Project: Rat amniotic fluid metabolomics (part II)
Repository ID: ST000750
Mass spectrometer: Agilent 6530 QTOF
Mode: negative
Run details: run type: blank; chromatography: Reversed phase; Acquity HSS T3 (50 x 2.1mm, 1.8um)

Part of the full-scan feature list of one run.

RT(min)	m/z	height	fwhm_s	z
23.42	705.519	6.4e3	3	1
23.42	587.414	2.2e3	4	-
23.43	858.566	2.5e3	4	1
23.43	735.529	1.8e3	2	-
23.44	579.389	1.6e3	4	-
23.45	904.601	6.8e3	3	1
23.45	894.573	6.2e3	4	1
23.45	433.369	3.1e3	4	1
23.46	673.393	3.1e3	4	1
23.46	561.380	2.8e3	5	-
23.46	627.403	9.1e3	3	1
23.46	597.454	3.6e3	10	1
23.46	743.533	1.9e3	6	1
23.46	516.416	1.7e3	3	-
23.47	637.432	7.6e3	3	1
23.47	619.418	2.0e3	4	-
23.48	609.393	2.1e3	4	-
23.48	523.432	2.1e3	4	-
23.48	748.513	2.0e3	4	1
23.49	706.503	3.0e3	3	-
23.49	530.429	2.4e3	14	-
23.49	802.480	2.1e3	3	1
23.49	828.571	1.6e3	7	1
23.49	708.500	1.5e3	2	-
23.50	304.913	1.8e3	27	-
23.50	117.929	1.5e3	20	-
23.51	862.580	3.9e3	4	1
23.51	591.463	3.3e3	9	1
23.51	102.935	2.6e3	8	-
23.51	102.953	2.1e3	7	-
23.51	852.569	1.5e3	8	1
23.51	595.488	2.1e3	8	-
23.51	758.539	1.6e3	6	-
23.52	437.365	8.7e3	4	1
23.52	555.442	7.5e3	10	1
23.52	731.535	4.6e3	4	1
23.52	505.426	4.6e3	9	1
23.52	761.544	3.4e3	4	1
23.52	691.466	1.6e3	5	-
23.52	473.343	1.5e3	4	-
